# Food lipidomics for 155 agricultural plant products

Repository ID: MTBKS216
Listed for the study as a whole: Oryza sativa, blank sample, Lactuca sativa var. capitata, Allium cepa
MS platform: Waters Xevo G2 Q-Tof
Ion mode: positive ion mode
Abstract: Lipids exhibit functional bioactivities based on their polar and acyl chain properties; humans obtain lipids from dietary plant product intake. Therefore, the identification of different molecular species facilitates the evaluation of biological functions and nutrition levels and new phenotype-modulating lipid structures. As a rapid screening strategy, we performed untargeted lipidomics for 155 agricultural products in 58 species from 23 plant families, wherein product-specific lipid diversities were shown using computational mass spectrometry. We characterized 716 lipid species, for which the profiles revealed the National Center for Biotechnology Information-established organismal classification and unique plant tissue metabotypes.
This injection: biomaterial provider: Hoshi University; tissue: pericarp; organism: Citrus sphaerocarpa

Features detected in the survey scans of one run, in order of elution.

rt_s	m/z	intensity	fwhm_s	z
718	1501.4204	3.1e2	3	1
719	149.9313	1.0e3	9	-
719	169.1343	9.6e2	12	-
719	125.1070	4.8e2	3	-
719	219.1703	3.5e2	1	-
719	1204.3185	3.2e2	1	-
719	114.0912	4.6e2	7	-
720	1499.4155	6.0e2	2	-
720	171.1461	3.8e2	2	-
721	167.0337	4.2e2	2	-
721	392.2890	3.8e2	3	-
721	129.1062	3.4e2	3	-
721	190.9622	4.8e2	3	-
722	149.0225	1.2e3	4	-
722	427.3766	4.6e2	6	-
723	1499.3777	4.3e2	2	-
723	139.1221	4.2e2	3	-
723	1501.4222	3.7e2	1	-
723	102.0923	3.7e2	2	-
723	207.1512	3.4e2	3	-
724	149.0272	5.9e2	4	-
724	190.9579	8.6e2	9	-
724	391.2801	1.1e3	3	-
724	1501.4027	3.1e2	2	-
725	170.1292	1.0e3	12	-
725	156.1363	3.6e2	2	-
726	147.9324	9.1e2	8	-
726	128.1068	7.5e2	3	-
727	207.1648	5.8e2	2	-
727	125.1072	5.2e2	2	-
727	149.9303	8.6e2	2	-
727	151.1244	3.8e2	4	-
727	167.0335	3.5e2	3	-
727	188.9584	1.0e3	6	-
727	183.1501	7.6e2	2	-
728	338.3384	5.5e2	1	-
728	1501.4281	3.9e2	1	-
728	427.3643	6.6e2	3	-
728	147.9308	8.1e2	1	-
728	149.9321	7.2e2	3	-
728	114.0900	4.1e2	3	-
729	1499.3920	3.6e2	2	-
729	391.2847	1.3e3	11	-
729	188.9558	7.4e2	3	-
730	137.1062	3.4e2	4	-
730	207.1540	3.1e2	2	-
730	147.9372	6.3e2	1	-
730	125.1078	4.9e2	3	-
730	183.1469	4.3e2	2	-
730	301.2198	3.1e2	3	-
731	114.0945	4.5e2	2	-
731	151.1227	4.1e2	5	-
731	207.1555	3.7e2	2	-
731	1501.3907	3.1e2	2	-
732	147.9330	6.8e2	3	-
732	155.1156	3.1e2	4	-
733	118.0858	3.6e2	1	-
733	1500.4048	5.7e2	8	-
733	129.1028	5.7e2	3	-
733	137.1082	3.6e2	2	-
733	111.0931	8.4e2	2	-
733	128.1070	5.9e2	4	-
733	392.2857	5.2e2	5	-
734	871.5621	4.9e2	2	-
734	125.1116	3.3e2	1	-
734	190.9587	7.1e2	8	-
735	169.1338	8.4e2	11	-
735	301.2202	4.5e2	3	-
735	139.1233	3.6e2	6	-
735	149.9334	6.8e2	3	-
735	217.1053	3.1e2	2	-
736	427.3655	4.3e2	3	-
736	279.1629	5.5e2	3	-
736	183.1506	5.2e2	6	-
736	139.1169	4.0e2	3	-
737	142.1235	3.2e2	5	-
737	151.1211	3.1e2	2	-
737	1499.4064	4.0e2	1	-
738	170.1311	9.2e2	2	-
738	1264.2002	6.4e2	3	-
738	155.1159	5.6e2	3	-
738	171.1490	4.8e2	9	-
738	1501.4105	3.3e2	2	-
738	129.1027	5.7e2	2	-
739	170.1386	4.8e2	2	-
739	128.1065	4.5e2	1	-
739	1354.0339	5.1e2	2	-
739	114.0904	5.4e2	5	-
739	139.1240	4.1e2	6	-
740	151.1258	8.4e2	1	-
740	427.3880	4.5e2	2	-
740	690.5041	3.7e2	2	-
741	129.0644	3.5e2	2	-
741	188.9572	1.1e3	4	-
741	137.1047	4.2e2	2	-
741	338.3350	3.3e2	2	-
742	149.9299	1.0e3	3	-
742	129.1002	6.3e2	2	-
742	114.0917	6.1e2	2	-
742	427.3778	3.7e2	1	-
